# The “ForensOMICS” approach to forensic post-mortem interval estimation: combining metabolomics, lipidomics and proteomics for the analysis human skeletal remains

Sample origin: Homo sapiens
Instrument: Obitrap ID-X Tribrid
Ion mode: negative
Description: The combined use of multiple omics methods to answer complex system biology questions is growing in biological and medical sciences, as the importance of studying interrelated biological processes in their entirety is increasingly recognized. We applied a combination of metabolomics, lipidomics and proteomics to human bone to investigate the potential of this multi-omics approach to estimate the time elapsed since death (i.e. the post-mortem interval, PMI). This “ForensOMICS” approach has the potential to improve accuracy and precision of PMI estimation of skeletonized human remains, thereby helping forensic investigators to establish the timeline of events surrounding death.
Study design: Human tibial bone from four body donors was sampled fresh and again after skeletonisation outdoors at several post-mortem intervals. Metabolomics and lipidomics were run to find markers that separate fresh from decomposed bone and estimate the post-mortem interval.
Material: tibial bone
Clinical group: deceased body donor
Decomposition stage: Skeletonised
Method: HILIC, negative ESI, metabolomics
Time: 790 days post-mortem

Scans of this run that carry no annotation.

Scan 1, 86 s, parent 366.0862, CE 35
strong (>30%): 70.9269 91.0716 100.1002 317.3340 366.0854

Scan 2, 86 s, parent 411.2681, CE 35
strong (>30%): 70.9546 121.0605 141.1568 248.8260 251.8343 277.3338

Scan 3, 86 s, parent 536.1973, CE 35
strong (>30%): 130.1466 160.1889 225.9991 293.2766 358.0952 490.1941
medium (5-30%): 154.0438

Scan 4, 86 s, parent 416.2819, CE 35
strong (>30%): 79.0760 84.0085 85.0116 100.9332 192.0771 197.8097

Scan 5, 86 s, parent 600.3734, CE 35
strong (>30%): 181.1668 184.1131 216.0641 263.1147 419.0482 431.9489 487.0845 508.3299

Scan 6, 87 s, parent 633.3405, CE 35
strong (>30%): 85.8636 97.9246 127.0526 169.1689 250.8715 411.4182 569.0411 605.1353 629.9570

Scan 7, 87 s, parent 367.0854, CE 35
strong (>30%): 76.9992 112.1151 219.8171 223.0795 229.7721 360.4453 367.0860

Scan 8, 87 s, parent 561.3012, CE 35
strong (>30%): 106.1175 110.0334 141.0785 141.9772 151.1686 309.9048 389.7065 401.8463

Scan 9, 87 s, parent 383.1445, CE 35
strong (>30%): 71.0863 84.0086 94.0520 108.1247 173.1151 175.1728 178.8970 272.1324 373.2937

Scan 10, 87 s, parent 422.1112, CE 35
strong (>30%): 89.0239 244.0091 376.1064
medium (5-30%): 224.1900

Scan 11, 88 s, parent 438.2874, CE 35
strong (>30%): 71.9075 95.1186 172.8071 238.9754 260.8729 313.8884 328.4043 369.8819 416.3402 431.0735

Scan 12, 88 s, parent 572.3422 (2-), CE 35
strong (>30%): 173.4052 526.3365
medium (5-30%): 257.5911 371.9481 382.3204 397.3746 480.2947 510.9424 1092.9363 1135.8326

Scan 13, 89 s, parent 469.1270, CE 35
strong (>30%): 315.0612 333.0720 423.1219
medium (5-30%): 112.9852 284.1128 289.9479 389.7652 419.1646 435.6556

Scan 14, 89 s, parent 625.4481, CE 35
strong (>30%): 220.1462 221.1535 236.1040 293.1749 315.0613 351.6855 447.1586 579.2551
medium (5-30%): 505.6813 551.1969

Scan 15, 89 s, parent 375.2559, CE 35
strong (>30%): 102.9564 147.3098 147.3202 147.3287 173.4040
medium (5-30%): 147.2829 147.2909 147.3010 147.3375 207.0136

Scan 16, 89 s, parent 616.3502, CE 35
strong (>30%): 480.2955 481.2978 571.3472
medium (5-30%): 285.3555 318.1749 375.2375 376.2386 417.2181 419.3857 555.3179

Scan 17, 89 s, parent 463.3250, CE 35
strong (>30%): 96.9693 174.9547 205.2496 243.0536 295.9710 326.0327 357.2637 362.7831 387.9717 417.3197

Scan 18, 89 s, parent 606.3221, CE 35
strong (>30%): 116.1037 158.9749 201.2032 275.2381

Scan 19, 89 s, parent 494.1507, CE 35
strong (>30%): 85.0168 172.0024 174.8681 197.1360 215.7695 225.9988 316.0471 358.0948 448.1450
medium (5-30%): 246.9442

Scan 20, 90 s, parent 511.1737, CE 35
strong (>30%): 315.0613 333.0718 465.1684
medium (5-30%): 85.0507 85.0541 117.9672 145.9842 225.1947 225.9991 335.0537

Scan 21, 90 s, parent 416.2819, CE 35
strong (>30%): 84.0085 84.9508 364.8644 390.2354
medium (5-30%): 89.0392 114.8516 193.9922 210.2254 214.8092 343.1626

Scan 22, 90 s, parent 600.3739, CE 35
strong (>30%): 256.2119 298.8704 301.8488 309.7495 418.7993 508.3234 554.3677

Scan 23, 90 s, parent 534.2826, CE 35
strong (>30%): 112.8961 316.9078 323.8289 514.6262

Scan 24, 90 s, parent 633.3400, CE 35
strong (>30%): 102.0090 142.0499 170.1156 319.3223 439.8613

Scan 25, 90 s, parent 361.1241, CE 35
strong (>30%): 61.9878
medium (5-30%): 81.9864 100.8943 123.0513 136.9123

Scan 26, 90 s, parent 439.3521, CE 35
strong (>30%): 103.0661 119.0561 265.0463 266.9930 293.0515 332.0207 375.2408

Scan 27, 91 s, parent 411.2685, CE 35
strong (>30%): 91.8627 105.0117 205.8339 243.0056 276.1294

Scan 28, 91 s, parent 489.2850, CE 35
strong (>30%): 112.9850
medium (5-30%): 68.9952 144.0389 280.8983 293.9740 313.9132

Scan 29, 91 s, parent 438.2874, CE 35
strong (>30%): 173.4063
medium (5-30%): 100.2201 138.3898 382.5677

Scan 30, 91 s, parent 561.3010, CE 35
strong (>30%): 112.9850 173.4024 173.4115
medium (5-30%): 79.7271 99.8457 125.5057 125.5113 180.4492 408.4137 552.3870

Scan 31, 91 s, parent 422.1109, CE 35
strong (>30%): 64.0864 82.0435 87.8938 88.9148 89.0240 101.9829 145.9278 174.8760 244.0092 376.1055

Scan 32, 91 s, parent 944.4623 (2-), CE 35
strong (>30%): 173.4077
medium (5-30%): 152.6984 211.7745 230.6235 340.9107 370.9656 572.3908 752.5925

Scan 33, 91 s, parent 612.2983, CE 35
strong (>30%): 112.9849 173.4088
medium (5-30%): 84.7619 86.8008 95.1725 506.6234

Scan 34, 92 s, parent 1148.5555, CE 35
strong (>30%): 157.1287 173.9820 178.8774 187.0018 187.0332 492.1290 850.1900 991.8271 1018.0127 1094.2631

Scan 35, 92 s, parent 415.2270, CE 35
strong (>30%): 82.9536
medium (5-30%): 112.9849
weak (<5%): 83.0247 83.0961 147.9811 209.0415 265.7446 292.7802 293.0388

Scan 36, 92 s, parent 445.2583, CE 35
strong (>30%): 68.9952 112.9849
weak (<5%): 173.4085

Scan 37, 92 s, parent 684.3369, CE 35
strong (>30%): 112.9848
medium (5-30%): 141.8569 203.0774 234.2367 353.9991 399.7833 455.7114 458.2907 496.3136 664.7125

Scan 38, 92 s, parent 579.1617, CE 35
strong (>30%): 112.9849 173.4014 173.4105
medium (5-30%): 88.4129 90.7780 114.5860 132.3055 188.4911 228.5361 395.3234

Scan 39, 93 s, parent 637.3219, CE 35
strong (>30%): 83.0041 112.9850 120.0301 279.9377 345.7890 360.2685 420.5123

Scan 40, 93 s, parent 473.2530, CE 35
strong (>30%): 68.9952 112.9849
medium (5-30%): 291.2444
weak (<5%): 100.9810 193.8792

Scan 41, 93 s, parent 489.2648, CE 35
strong (>30%): 112.9850
medium (5-30%): 68.9952
weak (<5%): 253.7900 266.2853 284.3157 309.8824

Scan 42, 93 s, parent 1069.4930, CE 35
strong (>30%): 227.2659 229.2702 242.0354 242.0513 342.2501 618.9124 672.6830 865.5705 1046.5056 1069.4890

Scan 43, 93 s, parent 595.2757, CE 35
strong (>30%): 112.9849 148.0094 211.0292 270.9362 496.1890
medium (5-30%): 120.0555 149.0554

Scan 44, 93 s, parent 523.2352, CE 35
strong (>30%): 112.9851 140.0400 224.8834 241.2269 292.7059 384.8238 459.4100

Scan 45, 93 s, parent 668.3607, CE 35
strong (>30%): 84.0833 88.0363 99.9969 112.9850 143.0066 250.9254 403.9338

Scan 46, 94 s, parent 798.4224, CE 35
strong (>30%): 112.9851 113.9556 137.0300 337.7565 364.4248 493.5409

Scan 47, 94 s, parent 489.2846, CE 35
strong (>30%): 68.9952 112.9849
weak (<5%): 83.0031 88.9409 183.2202 249.9865 476.2772

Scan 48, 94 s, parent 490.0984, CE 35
strong (>30%): 68.9952 112.9850
medium (5-30%): 158.0815 188.8468 252.1120 275.8931 449.2587

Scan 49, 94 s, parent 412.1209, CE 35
strong (>30%): 68.9953 112.9850
weak (<5%): 138.1042 145.9994 269.2307 387.9576

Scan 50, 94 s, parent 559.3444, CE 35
strong (>30%): 112.9849
medium (5-30%): 113.9887 134.1370 508.2235 524.2126 526.8185
weak (<5%): 75.0420 116.1100 170.9944 344.1167

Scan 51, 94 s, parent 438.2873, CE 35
strong (>30%): 112.9849 169.1171 201.0529 224.8108

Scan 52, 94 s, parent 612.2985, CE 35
strong (>30%): 112.9849 612.2933
medium (5-30%): 185.7813 188.0625 246.9863 258.2288 264.1127 265.7862 511.9029 568.3088

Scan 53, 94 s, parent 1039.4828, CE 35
strong (>30%): 217.7842 295.3538 332.2428 342.2817 362.9720 439.2235 853.3002 949.4615 955.9824 1039.4791

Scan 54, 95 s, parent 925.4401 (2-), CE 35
strong (>30%): 173.4076 925.4401
medium (5-30%): 202.2417 351.9314 376.4110 409.9319 772.1108 861.4433 879.4215 1154.5184

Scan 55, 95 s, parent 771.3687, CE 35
strong (>30%): 771.3686
medium (5-30%): 89.9797 94.9117 126.1558 275.9589 283.0762 466.8641

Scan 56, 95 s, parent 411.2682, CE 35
strong (>30%): 71.9260 78.9182 181.7822 185.0553 196.8764 226.2288 360.0419

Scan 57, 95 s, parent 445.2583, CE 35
strong (>30%): 68.9952 112.9850
weak (<5%): 173.4073

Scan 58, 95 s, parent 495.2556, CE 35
strong (>30%): 495.2566
medium (5-30%): 80.9103 81.0887 118.9038 118.9921 162.9819 193.1288 199.7994 241.1300 339.8318

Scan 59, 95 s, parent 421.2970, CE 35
strong (>30%): 89.0239
medium (5-30%): 112.9850 316.9817 357.2821
weak (<5%): 171.1277 266.9857 309.6976 336.9873 385.2446 400.6528

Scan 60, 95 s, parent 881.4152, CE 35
strong (>30%): 784.6298 835.4124 881.4167
medium (5-30%): 97.0896 104.9315 153.1757 287.0464 293.1588 624.8505

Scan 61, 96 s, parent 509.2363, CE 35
strong (>30%): 75.0109 100.8590 112.9852 133.0911 306.0688 350.2589 473.7639 509.2336

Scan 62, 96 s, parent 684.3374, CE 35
strong (>30%): 112.9848
medium (5-30%): 185.8026 219.9113 271.2888 326.9947 536.2787 558.5671 591.7054 634.9872 648.3499

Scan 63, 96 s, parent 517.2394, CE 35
strong (>30%): 112.9849 517.2397
weak (<5%): 77.0350 79.0853 185.0808 187.2090 219.7821 241.1285 276.8189 481.2012

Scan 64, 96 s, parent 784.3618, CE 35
strong (>30%): 784.3622
medium (5-30%): 322.0445 377.3869 502.8474 551.7850 668.0732 684.9711 738.3682 748.3690 760.8721

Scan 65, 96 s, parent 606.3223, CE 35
strong (>30%): 606.3253
medium (5-30%): 112.9850 241.1292 242.2709 248.2242 380.2293 395.9532 480.2986 500.7349 570.3476

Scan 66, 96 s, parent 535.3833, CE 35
strong (>30%): 89.0239
medium (5-30%): 77.1022 112.9849 489.2109 497.2330 521.0688

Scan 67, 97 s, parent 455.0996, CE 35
strong (>30%): 112.9850
medium (5-30%): 68.9953 136.8246 163.1614 233.2746 265.0271 314.3822 391.2329 409.2438 443.0590

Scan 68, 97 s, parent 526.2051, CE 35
strong (>30%): 240.1343 460.2185 490.2294
medium (5-30%): 112.9849 201.0663 222.1239 283.1765 354.1772 509.3901 526.2065

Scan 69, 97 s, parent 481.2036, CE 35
strong (>30%): 173.4064
medium (5-30%): 68.7006 71.4293 77.8457 79.1511 98.2732 112.9847 145.1171 253.3718 365.5429

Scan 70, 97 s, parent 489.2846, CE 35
strong (>30%): 68.9952 112.9849
medium (5-30%): 453.2079 453.2443
weak (<5%): 72.8920 82.0430 88.0703 107.9365 126.9901

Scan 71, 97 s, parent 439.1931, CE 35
strong (>30%): 103.8695 112.9852 133.9776 276.1466 366.2016 411.1984

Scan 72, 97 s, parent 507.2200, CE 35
strong (>30%): 107.0264 153.0657 175.0966 225.1347 303.6822 469.2401

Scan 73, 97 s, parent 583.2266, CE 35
strong (>30%): 517.2401 547.2505
medium (5-30%): 112.9849 127.0504 293.1244 297.1554 305.1238 529.2397 537.2804 583.2286

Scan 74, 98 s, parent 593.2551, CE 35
strong (>30%): 517.2399 547.2503
medium (5-30%): 112.9848 187.0824 223.1075 240.1339 293.1241 297.1555 305.1241 411.1982

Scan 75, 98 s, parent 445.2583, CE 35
strong (>30%): 68.9952 112.9850
medium (5-30%): 380.9753
weak (<5%): 399.1980

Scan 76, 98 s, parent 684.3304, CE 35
strong (>30%): 112.9849 638.3694
medium (5-30%): 85.0899 106.9416 127.0502 197.8822 310.6971 372.7286 506.3215 537.0266

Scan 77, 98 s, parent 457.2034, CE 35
strong (>30%): 112.9849 411.1980 411.2349
medium (5-30%): 68.9954 132.9615 204.7727 236.0824 381.1870 421.2183

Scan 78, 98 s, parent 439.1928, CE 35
strong (>30%): 112.9849
medium (5-30%): 68.9952 88.0786 94.8861 135.0002 153.0664 188.7776 214.1201 391.8181 395.2038

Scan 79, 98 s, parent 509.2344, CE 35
strong (>30%): 112.9849 265.1654 463.2289 509.2357
medium (5-30%): 119.0394 153.0661 170.0923 283.1766 348.2875 454.9752

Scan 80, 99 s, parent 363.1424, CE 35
strong (>30%): 118.9920 168.9886 318.9781
medium (5-30%): 297.1552 327.1656
weak (<5%): 61.9880 279.1450 296.9758 309.1553

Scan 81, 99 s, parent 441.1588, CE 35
strong (>30%): 112.9849 395.2025
medium (5-30%): 68.9952 135.9312 153.0661 170.0932 222.9149 294.1328 316.9816 330.9774

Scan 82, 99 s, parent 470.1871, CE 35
strong (>30%): 112.9849 226.1545 424.1836 424.2183
medium (5-30%): 68.9953 153.0665 186.1234 198.0868 380.1923 406.2073

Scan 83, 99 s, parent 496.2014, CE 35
strong (>30%): 112.9849
medium (5-30%): 82.0109 153.0664 229.1811 300.2104 398.7845 450.2350 480.8627

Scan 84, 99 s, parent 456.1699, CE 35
strong (>30%): 112.9850 240.1342 410.2023 410.2394
medium (5-30%): 68.9953 153.0660 186.0879 224.1031 366.1770 378.1771

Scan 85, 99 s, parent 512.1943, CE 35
strong (>30%): 112.9849 466.2421
medium (5-30%): 109.8780 110.0244 126.8814 315.0602 333.0714 434.2014 466.1724 512.1976

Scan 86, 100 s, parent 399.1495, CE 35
strong (>30%): 68.9954 112.9849 353.1808 353.2021
medium (5-30%): 77.9319 84.0085 153.0663 287.3029 299.7674 384.8841

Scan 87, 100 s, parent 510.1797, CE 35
strong (>30%): 112.9850 464.2225
medium (5-30%): 221.1569 223.0707 224.1899 260.1214 282.1184 322.3858 379.0048 480.7534

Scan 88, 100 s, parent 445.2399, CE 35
strong (>30%): 68.9952 112.9849 380.9750 399.2355
medium (5-30%): 118.9919 172.1087 243.1451 399.2013 409.2196
weak (<5%): 127.0505

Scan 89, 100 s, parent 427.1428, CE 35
strong (>30%): 112.9849 342.9781
medium (5-30%): 269.1612 277.9270 349.1506 381.1898 381.2143 383.2042 399.2053 407.2720

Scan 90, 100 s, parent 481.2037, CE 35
strong (>30%): 184.1089 194.0924 253.1433 279.8600 308.1230 354.1763 391.1797 411.4538 435.1991 435.2361

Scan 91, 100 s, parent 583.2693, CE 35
strong (>30%): 112.9850 297.1562 368.9753 493.2407 505.2406 517.2393 537.2811 547.2512
medium (5-30%): 168.9887 224.8763

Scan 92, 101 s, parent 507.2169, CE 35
strong (>30%): 318.9785 392.9753 461.2107 461.2500 471.2341 479.2614
medium (5-30%): 85.0608 261.2751 325.1464 387.6558

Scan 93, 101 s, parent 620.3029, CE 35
strong (>30%): 168.9885 318.9782 530.2921 574.2571 574.3013 590.6182
medium (5-30%): 104.0033 184.9507 376.2009 512.6810

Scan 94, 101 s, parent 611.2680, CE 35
strong (>30%): 158.9747 283.1093 565.2645 565.3088
medium (5-30%): 282.8601 370.3034 533.5919

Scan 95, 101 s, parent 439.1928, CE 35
strong (>30%): 112.9850 168.1657 187.1186 223.1189 364.2021 393.1746 407.9505

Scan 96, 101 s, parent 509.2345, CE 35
strong (>30%): 168.9886 368.9745 463.2296 463.2657
medium (5-30%): 112.9851 221.1533 283.1757 418.9725 473.2509 509.2324

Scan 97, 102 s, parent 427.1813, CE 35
strong (>30%): 112.9849 381.2133 399.2411
medium (5-30%): 68.9952 321.1543 349.1857 353.2194 356.8994 381.1899 406.9007

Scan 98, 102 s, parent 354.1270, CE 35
strong (>30%): 112.9849
medium (5-30%): 68.9952 108.8717 151.8867 165.2055 229.1381 249.9827

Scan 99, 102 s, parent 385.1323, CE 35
strong (>30%): 339.1656 339.2022
medium (5-30%): 99.0195 112.9849 115.0510 127.0506 155.0820 171.0773 311.1705 311.2066

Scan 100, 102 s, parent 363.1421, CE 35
strong (>30%): 118.9920 168.9886 318.9782
medium (5-30%): 61.9880 297.1551 299.1703 327.1658 327.2018
weak (<5%): 223.1078 345.2423
